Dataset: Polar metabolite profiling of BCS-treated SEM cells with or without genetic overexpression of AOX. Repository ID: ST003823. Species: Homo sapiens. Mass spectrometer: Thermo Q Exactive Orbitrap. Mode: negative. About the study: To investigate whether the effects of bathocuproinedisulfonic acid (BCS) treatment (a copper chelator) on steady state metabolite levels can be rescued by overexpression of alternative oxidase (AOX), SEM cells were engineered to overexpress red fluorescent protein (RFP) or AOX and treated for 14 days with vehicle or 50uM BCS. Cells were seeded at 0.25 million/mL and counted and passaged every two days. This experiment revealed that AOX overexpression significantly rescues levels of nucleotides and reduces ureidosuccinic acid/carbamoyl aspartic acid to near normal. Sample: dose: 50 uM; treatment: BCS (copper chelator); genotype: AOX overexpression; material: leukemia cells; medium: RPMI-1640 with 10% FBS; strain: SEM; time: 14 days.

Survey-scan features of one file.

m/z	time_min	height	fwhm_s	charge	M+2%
100.004	6.29	6.0e4	13	-	-
352.972	6.29	5.6e4	8	-	-
362.969	6.31	2.4e5	52	-	-
362.974	6.31	2.2e5	51	-	-
275.001	6.31	2.0e5	15	-	-
197.977	6.31	1.6e5	9	-	-
781.954	6.31	1.4e5	25	-	-
460.900	6.31	1.4e5	55	-	-
218.023	6.31	1.3e5	30	-	-
153.990	6.31	1.3e5	6	-	-
158.127	6.31	1.2e5	43	-	-
213.186	6.31	8.9e4	9	-	-
90.750	6.31	7.9e4	42	-	-
116.983	6.31	7.7e4	9	-	-
275.132	6.31	7.0e4	6	-	-
181.012	6.31	6.7e4	7	-	-
185.118	6.31	6.4e4	12	-	-
164.035	6.31	5.7e4	7	-	-
198.061	6.31	5.7e4	7	-	-
241.020	6.31	5.5e4	7	-	-
203.082	6.34	4.4e5	15	-	-
577.002	6.34	1.3e5	57	-	-
153.991	6.34	1.1e5	12	-	-
230.019	6.34	8.0e4	3	-	-
187.097	6.34	7.7e4	10	-	-
574.082	6.34	6.1e4	30	-	-
148.044	6.36	2.5e5	16	-	-
320.006	6.36	6.9e4	12	-	-
204.012	6.36	6.7e4	7	-	-
152.035	6.36	5.6e4	7	-	-
335.059	6.38	6.7e4	80	-	-
254.015	6.39	8.4e5	59	1	-
171.103	6.39	2.3e5	137	-	-
363.016	6.39	2.0e5	29	-	-
200.986	6.39	1.1e5	10	-	-
199.098	6.39	8.0e4	9	-	-
200.010	6.39	7.6e4	6	-	-
109.041	6.39	5.8e4	10	-	-
275.044	6.41	1.1e5	50	-	-
108.003	6.41	2.0e5	44	-	-
699.020	6.41	1.4e5	36	-	-
154.996	6.41	1.1e5	7	-	-
116.035	6.41	8.5e4	6	-	-
80.891	6.41	8.4e4	6	-	-
201.981	6.41	8.1e4	24	-	-
118.041	6.41	7.3e4	12	-	-
118.030	6.41	6.8e4	6	-	-
362.811	6.41	6.4e4	28	-	-
334.975	6.43	6.1e4	48	-	-
80.780	6.44	3.0e5	34	-	-
274.997	6.44	2.4e5	46	-	-
122.033	6.44	8.0e4	10	-	-
159.066	6.44	7.5e4	13	-	-
173.082	6.44	7.0e4	6	-	-
274.894	6.44	6.8e4	28	-	-
86.025	6.44	6.5e4	7	-	-
291.159	6.44	6.0e4	4	-	-
154.057	6.46	6.4e5	19	-	-
748.980	6.46	3.6e5	41	-	-
337.022	6.46	2.2e5	69	-	-
146.025	6.46	9.2e4	15	-	-
744.988	6.46	8.9e4	22	-	-
750.978	6.46	8.3e4	32	-	-
255.019	6.46	7.7e4	9	-	-
353.017	6.46	7.0e4	6	-	-
209.003	6.49	1.5e5	44	-	-
395.168	6.49	6.2e4	12	-	-
76.970	6.49	5.6e4	6	-	-
715.014	6.51	1.0e5	32	-	-
131.071	6.51	7.2e4	26	-	-
116.983	6.51	6.8e4	11	-	-
201.113	6.51	6.7e4	7	-	-
185.112	6.51	6.2e4	9	-	-
426.992	6.51	5.9e4	30	-	-
236.005	6.53	2.4e5	43	-	-
762.971	6.54	8.1e4	6	-	-
111.020	6.54	8.0e4	13	-	-
335.000	6.54	7.7e4	8	-	-
275.131	6.54	6.8e4	13	-	-
384.975	6.56	3.9e5	47	-	-
425.988	6.56	3.7e5	29	-	-
338.015	6.56	2.2e5	63	-	-
275.001	6.56	1.8e5	20	-	-
770.962	6.56	1.2e5	39	-	-
84.332	6.56	1.0e5	8	-	-
288.033	6.56	7.8e4	8	-	-
118.030	6.56	7.6e4	44	-	-
730.998	6.56	7.4e4	6	-	-
155.071	6.56	7.0e4	6	-	-
159.103	6.56	6.6e4	6	-	-
203.017	6.56	6.4e4	6	-	-
118.041	6.56	6.2e4	6	-	-
440.970	6.56	5.6e4	42	-	-
561.987	6.59	1.5e5	24	-	-
782.949	6.59	9.6e4	21	-	-
206.031	6.59	6.7e4	6	-	-
553.003	6.61	1.2e6	33	-	-
749.983	6.61	1.3e5	38	-	-
153.990	6.61	9.4e4	8	-	-
156.996	6.61	7.7e4	6	-	-
219.015	6.61	7.4e4	9	-	-
269.212	6.61	6.8e4	20	-	-
275.135	6.61	6.2e4	24	-	-
275.037	6.63	8.5e4	17	-	-
234.158	6.64	6.6e4	9	-	-
103.003	6.64	6.1e4	6	-	-
554.008	6.66	3.2e5	32	-	-
146.025	6.66	1.1e5	23	-	-
185.118	6.66	7.6e4	35	-	-
80.891	6.66	7.4e4	6	-	-
764.954	6.66	6.6e4	8	-	-
354.011	6.66	5.6e4	23	-	-
112.988	6.69	8.0e5	5	-	-
197.996	6.69	1.4e5	23	-	-
154.003	6.69	1.0e5	6	-	-
157.051	6.69	7.8e4	35	-	-
177.092	6.69	7.3e4	23	-	-
337.012	6.71	1.1e6	111	-	-
106.996	6.71	1.5e5	39	-	-
116.983	6.71	9.1e4	8	-	-
721.001	6.71	8.6e4	33	-	-
349.014	6.71	7.0e4	36	-	-
154.995	6.71	6.0e4	14	-	-
350.004	6.74	1.2e5	67	-	-
335.000	6.74	8.3e4	9	-	-
159.015	6.74	7.2e4	18	-	-
199.134	6.74	6.0e4	15	-	-
154.981	6.74	5.9e4	8	-	-
116.080	6.74	5.9e4	24	-	-
239.140	6.74	5.8e4	12	-	-
150.042	6.77	9.1e4	11	-	-
144.111	6.77	7.9e4	74	-	-
802.933	6.77	6.5e4	12	-	-
185.969	6.77	5.8e4	21	-	-
109.040	6.79	6.3e4	17	-	-
220.179	6.82	1.2e5	9	-	-
141.092	6.84	7.1e4	6	-	-
126.020	6.84	5.8e4	18	-	-
197.994	6.87	1.0e5	6	-	-
172.958	6.87	7.8e4	26	-	-
335.038	6.87	7.6e4	12	-	-
557.025	6.87	6.9e4	6	-	-
87.009	6.89	6.6e5	9	-	-
193.024	6.89	7.7e4	14	-	-
100.004	6.89	7.2e4	32	-	-
155.071	6.89	5.7e4	11	-	-
154.995	6.89	5.7e4	9	-	-
175.013	6.92	1.1e5	23	-	-
122.033	6.92	7.0e4	23	-	-
111.009	6.94	1.2e6	14	-	-
356.998	6.94	1.9e5	23	1	-
228.993	6.94	1.1e5	17	-	-
206.030	6.94	7.1e4	14	-	-
112.988	6.97	7.5e5	23	-	-
390.981	6.97	6.5e4	32	-	-
229.986	6.99	1.4e6	2	-	-
260.992	6.99	1.0e6	2	1	-
350.976	6.99	8.0e5	3	-	-
276.987	6.99	7.7e5	2	1	-
426.937	6.99	6.1e5	2	1	12
416.946	6.99	3.9e5	3	1	7
122.991	6.99	3.8e5	6	-	-
98.743	6.99	3.5e5	6	-	-
586.992	6.99	3.4e5	2	1	-
275.979	6.99	3.4e5	2	-	-
584.976	6.99	2.7e5	3	-	-
395.169	6.99	2.6e5	6	-	-
273.976	6.99	2.4e5	5	-	-
398.957	6.99	2.3e5	4	1	-
302.052	6.99	2.0e5	3	-	-
321.984	6.99	1.6e5	6	-	-
261.980	6.99	1.6e5	3	-	-
594.978	6.99	1.5e5	4	-	-
200.018	6.99	1.4e5	5	-	-
625.951	6.99	1.3e5	3	1	-
185.969	6.99	1.1e5	18	-	-
164.989	6.99	8.8e4	9	-	-
372.957	6.99	8.0e4	12	-	-
154.995	6.99	8.0e4	9	-	-
221.082	6.99	7.9e4	5	-	-
200.174	6.99	6.8e4	23	-	-
372.994	6.99	6.6e4	20	-	-
159.103	6.99	6.4e4	11	-	-
156.996	6.99	6.0e4	12	-	-
426.070	7.01	8.3e4	4	-	-
365.036	7.02	1.2e6	20	-	-
364.052	7.02	1.7e5	12	-	-
527.043	7.02	1.2e5	24	-	-
100.012	7.02	7.7e4	18	-	-
134.046	7.02	7.1e4	18	-	-
229.986	7.05	3.9e5	3	-	-
608.975	7.05	7.6e4	7	-	-
347.026	7.07	6.5e5	16	-	-
379.015	7.07	7.1e4	17	-	-
355.052	7.09	4.7e5	6	-	-
337.041	7.09	1.4e5	5	-	-
320.062	7.10	8.2e5	5	1	-
302.052	7.10	6.5e5	6	1	-
163.025	7.10	5.5e5	14	-	-
189.004	7.10	4.9e5	39	1	-
201.025	7.10	4.4e5	24	-	-
366.039	7.10	1.7e5	12	-	-
141.017	7.10	1.1e5	21	-	-
124.988	7.10	8.9e4	19	-	-
172.958	7.10	5.9e4	8	-	-
319.078	7.12	7.8e4	6	-	-
129.038	7.12	1.0e6	6	-	-
121.029	7.12	8.5e5	96	-	-
177.040	7.12	6.7e5	78	1	-
386.972	7.12	4.5e5	9	1	11
323.062	7.12	3.2e5	12	1	-
555.003	7.12	1.7e5	6	-	-
338.072	7.12	1.6e5	3	-	-
201.113	7.12	1.2e5	15	-	-
134.048	7.12	1.2e5	10	-	-
291.035	7.12	9.3e4	7	-	-
402.946	7.12	9.2e4	9	-	-
151.051	7.12	8.3e4	13	-	-
174.992	7.12	7.7e4	9	-	-
117.056	7.12	6.6e4	27	-	-
364.943	7.14	5.0e5	8	-	-
340.991	7.14	4.6e5	7	1	-
365.029	7.14	4.4e5	9	-	-
364.930	7.14	1.8e5	10	-	-
351.960	7.14	1.0e5	9	-	-
229.958	7.14	8.9e4	7	-	-
449.066	7.14	6.1e4	6	-	-
120.999	7.15	1.1e6	6	-	-
752.976	7.15	9.7e5	7	1	24
730.992	7.15	9.4e5	7	1	25
378.988	7.15	4.5e5	9	1	-
291.008	7.15	4.4e5	9	-	-
231.051	7.15	3.9e5	8	-	-
557.019	7.15	3.5e5	9	1	-
110.025	7.15	2.5e5	109	-	-
744.988	7.15	2.3e5	7	-	-
774.958	7.15	2.0e5	9	-	-
116.035	7.15	2.0e5	15	-	-
782.949	7.15	1.7e5	9	-	-
153.019	7.15	1.2e5	30	-	-
768.947	7.15	1.1e5	6	-	-
137.024	7.15	9.1e4	50	-	-
344.040	7.15	8.0e4	7	-	-
218.030	7.15	7.2e4	6	-	-
150.017	7.15	5.7e4	6	-	-
368.982	7.17	1.8e5	10	1	-
342.983	7.17	7.9e4	7	-	-
119.035	7.17	1.3e6	9	-	-
101.024	7.17	1.1e6	33	-	-
593.959	7.17	6.6e5	9	1	22
142.014	7.17	4.3e5	10	-	-
141.019	7.17	4.0e5	10	-	-
363.038	7.17	3.0e5	6	-	-
153.067	7.17	3.0e5	9	-	-
91.249	7.17	2.8e5	9	-	-
381.969	7.17	2.8e5	7	-	-
189.040	7.17	2.5e5	10	-	-
153.991	7.17	2.4e5	6	-	-
122.025	7.17	2.4e5	63	-	-
207.051	7.17	2.0e5	39	-	-
171.066	7.17	1.9e5	31	-	-
165.067	7.17	1.8e5	10	-	-
389.013	7.17	1.6e5	7	-	-
439.044	7.17	1.6e5	6	-	-
333.046	7.17	1.5e5	7	-	-
275.040	7.17	1.4e5	9	-	-
505.002	7.17	1.4e5	7	-	-
201.981	7.17	1.4e5	10	-	-
564.009	7.17	1.3e5	6	-	-
114.019	7.17	1.3e5	50	-	-
273.073	7.17	1.2e5	6	-	-
163.061	7.17	1.2e5	9	-	-
130.039	7.17	1.1e5	9	-	-
159.030	7.17	1.1e5	7	-	-
288.975	7.17	1.1e5	9	-	-
127.076	7.17	9.8e4	74	-	-
161.045	7.17	9.1e4	25	-	-
389.052	7.17	8.8e4	10	-	-
90.028	7.17	8.7e4	14	-	-
109.040	7.17	8.4e4	34	-	-
639.073	7.17	8.2e4	6	-	-
651.091	7.17	8.2e4	9	-	-
535.981	7.17	8.1e4	7	-	-
205.035	7.17	8.0e4	16	-	-
389.818	7.17	8.0e4	6	-	-
177.092	7.17	7.5e4	57	-	-
362.041	7.17	6.4e4	12	-	-
289.055	7.17	6.3e4	8	-	-
468.964	7.17	6.2e4	9	-	-
571.016	7.17	6.2e4	9	-	-
359.002	7.17	5.8e4	4	-	-
201.088	7.17	5.6e4	10	-	-
307.003	7.17	5.6e4	7	-	-
375.037	7.17	5.6e4	4	-	-
565.005	7.19	5.9e5	6	1	13
493.063	7.19	3.5e5	7	1	-
319.048	7.19	2.2e5	6	-	-
373.021	7.19	1.6e5	15	-	-
520.959	7.19	1.4e5	9	1	-
256.046	7.19	7.0e4	9	-	-
660.993	7.19	5.7e4	6	-	-
126.905	7.20	6.4e5	10	-	-
122.007	7.20	3.7e5	9	-	-
203.019	7.20	3.6e5	9	-	-
126.020	7.20	2.1e5	10	-	-
423.059	7.20	2.1e5	16	-	-
579.001	7.20	2.1e5	10	1	-
334.990	7.20	1.9e5	8	-	-
485.077	7.20	1.9e5	6	-	-
533.984	7.20	1.9e5	6	-	-
187.025	7.20	1.8e5	10	-	-
296.476	7.20	1.7e5	9	-	-
280.068	7.20	1.7e5	9	-	-
293.051	7.20	1.5e5	9	-	-
244.007	7.20	9.7e4	5	-	-
276.999	7.20	9.5e4	10	-	-
492.067	7.20	9.2e4	7	-	-
139.999	7.20	8.6e4	6	-	-
149.045	7.20	8.5e4	9	-	-
154.996	7.20	8.3e4	7	-	-
74.025	7.20	8.2e4	15	-	-
118.041	7.20	7.8e4	25	-	-
275.021	7.20	7.7e4	7	-	-
405.047	7.20	6.8e4	12	-	-
292.011	7.22	2.8e5	9	1	-
365.190	7.22	7.4e4	7	-	-
116.072	7.22	1.2e6	12	-	-
518.962	7.22	1.2e6	8	1	-
114.056	7.22	1.1e6	6	-	-
241.020	7.22	7.4e5	7	-	-
150.002	7.22	4.8e5	10	-	-
197.030	7.22	4.2e5	7	-	-
294.993	7.22	3.7e5	15	-	-
406.993	7.22	2.6e5	6	1	-
318.932	7.22	1.6e5	9	-	-
425.003	7.22	1.5e5	9	-	-
197.045	7.22	1.4e5	9	-	-
431.094	7.22	1.4e5	12	-	-
387.821	7.22	1.2e5	12	-	-
336.987	7.22	1.1e5	7	-	-
121.082	7.22	9.7e4	7	-	-
304.067	7.22	9.6e4	9	-	-
395.000	7.22	9.2e4	7	-	-
215.837	7.22	8.8e4	6	-	-
316.739	7.22	6.7e4	7	-	-
371.974	7.22	6.0e4	19	-	-
372.025	7.22	5.7e4	16	-	-
240.012	7.24	6.4e4	7	-	-
152.996	7.25	8.7e5	9	-	-
115.003	7.25	4.3e5	12	-	-
151.026	7.25	1.9e5	9	-	-
270.101	7.25	1.7e5	50	-	-
502.981	7.25	1.5e5	9	-	-
274.480	7.25	1.3e5	9	-	-
219.014	7.25	1.1e5	16	-	-
319.987	7.25	1.1e5	12	-	-
293.996	7.25	7.9e4	13	-	-
133.014	7.25	6.2e4	23	-	-
252.486	7.25	5.8e4	3	-	-
85.029	7.27	1.3e6	21	-	-
94.980	7.27	9.3e5	4	-	-
405.028	7.27	4.6e5	6	-	-
245.039	7.27	4.5e5	10	1	16
298.003	7.27	1.2e5	12	-	-
423.039	7.27	1.1e5	4	-	-
217.016	7.27	1.1e5	16	-	-
525.045	7.27	8.6e4	12	-	-
278.013	7.27	7.4e4	10	-	-
100.012	7.27	7.4e4	25	-	-
421.002	7.27	7.4e4	7	-	-
367.006	7.30	4.4e5	19	1	-
169.016	7.30	2.7e5	75	-	-
343.029	7.30	1.5e5	7	-	-
228.996	7.30	1.2e5	8	-	-
381.990	7.30	1.2e5	25	-	-
183.012	7.30	7.0e4	6	-	-
281.028	7.30	6.8e4	6	-	-
330.047	7.31	8.8e4	4	-	-
277.994	7.31	6.3e4	6	-	-
333.061	7.31	5.5e4	7	-	-
362.993	7.32	1.3e6	3	1	-
275.013	7.32	1.1e6	3	1	-
138.986	7.32	7.2e5	10	-	-
229.986	7.32	4.9e5	3	1	-
586.992	7.32	4.6e5	3	1	13
350.977	7.32	3.1e5	3	1	-
228.012	7.32	2.7e5	3	-	-
260.992	7.32	2.6e5	3	-	-
426.937	7.32	1.8e5	4	1	-
275.979	7.32	1.7e5	9	-	-
245.015	7.32	1.5e5	7	-	-
276.987	7.32	1.2e5	4	-	-
398.958	7.32	9.6e4	6	-	-
139.005	7.32	9.2e4	6	-	-
146.025	7.32	9.1e4	47	-	-
416.946	7.32	8.6e4	9	-	-
407.027	7.32	8.1e4	13	-	-
261.980	7.32	7.3e4	6	-	-
321.985	7.32	7.1e4	7	-	-
375.038	7.32	7.0e4	3	-	-
